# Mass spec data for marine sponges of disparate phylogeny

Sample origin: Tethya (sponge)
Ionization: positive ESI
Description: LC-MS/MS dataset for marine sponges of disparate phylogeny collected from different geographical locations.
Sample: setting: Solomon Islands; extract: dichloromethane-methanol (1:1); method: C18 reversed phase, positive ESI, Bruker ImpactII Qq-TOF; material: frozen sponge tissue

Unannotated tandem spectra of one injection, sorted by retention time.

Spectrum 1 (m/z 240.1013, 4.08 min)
240.101|100
229.088|9
225.079|6
185.098|15
184.098|15
183.091|23
156.079|5
127.032|8
126.025|9

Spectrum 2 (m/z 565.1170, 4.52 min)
319.055|4
318.059|18
317.056|100
286.037|19

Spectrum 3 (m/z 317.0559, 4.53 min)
317.056|100
286.038|12

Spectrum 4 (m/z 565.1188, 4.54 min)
319.055|6
318.060|17
317.056|100
287.042|4
286.037|19

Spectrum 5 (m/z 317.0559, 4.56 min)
317.056|100
286.037|12

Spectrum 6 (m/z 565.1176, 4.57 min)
319.055|4
318.059|14
317.056|100
286.038|17

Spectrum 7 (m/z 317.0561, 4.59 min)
317.056|100
286.038|11

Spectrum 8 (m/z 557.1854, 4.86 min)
310.126|15
309.123|94
307.107|12
291.112|11
165.073|9
164.070|100

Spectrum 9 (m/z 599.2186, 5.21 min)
352.159|19
351.156|100
320.132|4
319.129|16
180.087|7

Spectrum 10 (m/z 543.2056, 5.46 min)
297.122|22
296.148|18
295.143|100
277.133|9
175.086|5
150.091|31
144.044|30
121.064|32

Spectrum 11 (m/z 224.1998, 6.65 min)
224.200|100
219.197|25
190.158|10
106.065|7
92.050|6

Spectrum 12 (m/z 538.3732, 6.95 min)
538.374|100
536.358|4
521.365|3
520.363|11
379.310|3
190.159|3
128.106|3

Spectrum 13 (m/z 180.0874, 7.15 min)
180.088|100
165.064|4
163.112|6
137.082|11
136.062|4
135.117|8
124.051|3
122.059|5
121.101|3
121.051|3
110.072|5
108.056|7
107.085|7
105.070|4
96.056|9
91.054|5

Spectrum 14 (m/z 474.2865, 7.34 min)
474.285|100
414.299|6
358.273|7
230.189|7
180.088|4
95.086|6

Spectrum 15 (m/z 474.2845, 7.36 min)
474.284|100
414.300|5
358.273|8
230.190|6
95.086|6

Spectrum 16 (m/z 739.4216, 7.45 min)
739.420|89
586.365|4
585.363|12
557.369|9
444.286|5
376.230|22
375.227|100
348.236|5
347.232|21
328.173|5
327.169|25
183.149|10
155.063|15
101.116|4
100.112|72

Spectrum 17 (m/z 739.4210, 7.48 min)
739.421|86
585.365|12
557.370|8
376.231|23
375.227|100
347.232|27
327.169|25
183.148|7
155.064|15
101.115|5
100.112|78

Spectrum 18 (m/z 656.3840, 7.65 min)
656.385|52
355.259|11
210.148|8
180.088|7
101.115|7
100.112|100

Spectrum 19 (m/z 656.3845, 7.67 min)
656.384|53
355.258|12
210.148|7
180.088|7
101.116|5
100.112|100

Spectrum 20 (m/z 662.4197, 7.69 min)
662.419|42
230.095|9
229.086|7
186.103|15
185.097|100
127.032|4

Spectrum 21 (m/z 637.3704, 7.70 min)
637.370|61
181.090|8
180.087|100
154.049|6
109.101|8

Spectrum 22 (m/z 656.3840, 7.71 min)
656.384|53
355.258|11
210.148|7
180.087|6
101.115|7
100.112|100

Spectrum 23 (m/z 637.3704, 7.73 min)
637.370|79
181.090|7
180.087|100
154.049|6
109.101|7

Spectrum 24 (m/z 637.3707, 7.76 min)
637.371|73
635.354|5
181.090|7
180.088|100
154.049|6
109.101|7

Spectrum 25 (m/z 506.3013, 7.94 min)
506.302|34
504.330|7
230.190|4
155.063|15
149.115|10
148.112|100
120.081|4

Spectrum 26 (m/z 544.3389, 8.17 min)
544.338|100
542.468|11
542.321|12
542.266|8
469.306|10
425.316|8
394.274|11
384.289|16
382.273|5
358.274|11
356.258|6
352.272|6
332.258|13
330.294|7
323.288|5
314.283|9
307.275|5
288.268|14
230.191|5
213.087|6
161.055|17
137.133|10
119.085|5
117.066|7
99.044|16
95.086|6
86.097|6

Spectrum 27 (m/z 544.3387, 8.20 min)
544.339|100
542.467|9
542.320|9
542.267|9
529.328|7
524.254|6
469.306|17
425.316|6
394.274|10
385.293|5
384.290|14
382.274|9
358.274|19
356.257|6
352.273|7
332.259|10
330.296|6
314.282|8
288.268|10
230.190|6
213.087|7
161.056|12
137.133|10
128.106|6
123.117|5
121.101|6
117.066|6
99.044|18
95.085|6
86.097|7

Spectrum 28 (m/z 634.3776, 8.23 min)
634.379|10
632.372|11
620.365|4
619.359|26
480.333|6
417.293|9
416.290|34
290.194|10
289.190|54
180.087|35
157.105|7
156.101|78
154.134|7
134.096|8
129.110|7
128.107|100
100.112|4

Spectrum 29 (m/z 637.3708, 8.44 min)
637.370|43
620.363|13
619.360|33
181.090|8
180.087|100

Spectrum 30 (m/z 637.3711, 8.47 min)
637.372|41
620.364|14
619.361|34
181.090|8
180.088|100

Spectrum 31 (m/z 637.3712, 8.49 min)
637.372|65
620.365|11
619.362|30
181.090|8
180.088|100

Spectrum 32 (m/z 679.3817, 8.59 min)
679.382|78
181.090|8
180.088|100

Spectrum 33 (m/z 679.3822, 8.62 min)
679.382|87
181.090|8
180.087|100

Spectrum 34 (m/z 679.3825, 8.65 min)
679.382|100
181.090|8
180.087|91

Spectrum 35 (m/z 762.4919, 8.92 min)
762.491|100
719.504|4
718.502|8
704.421|4
703.421|5
677.430|7
676.426|33
675.423|83
660.431|4
659.428|7
180.087|32
137.132|7

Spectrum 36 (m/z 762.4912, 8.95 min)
762.492|100
719.508|5
718.501|9
703.420|7
677.433|8
676.428|36
675.424|92
660.434|4
659.429|7
180.088|37
137.133|7

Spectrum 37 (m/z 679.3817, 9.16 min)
679.381|100
621.367|6
620.364|23
619.360|65
480.334|11
218.067|14
181.090|5
180.088|54
137.132|5

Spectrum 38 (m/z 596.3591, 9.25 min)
596.359|53
594.349|6
538.344|8
537.340|36
536.337|100
518.326|7
263.110|5
262.107|30
244.096|5
164.070|18
137.133|5

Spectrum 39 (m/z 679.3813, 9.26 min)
679.382|100
621.368|7
620.364|35
619.361|87
480.334|6
181.090|8
180.088|95

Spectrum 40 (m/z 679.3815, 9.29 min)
679.381|100
621.367|7
620.363|35
619.360|86
480.333|5
181.090|6
180.088|76
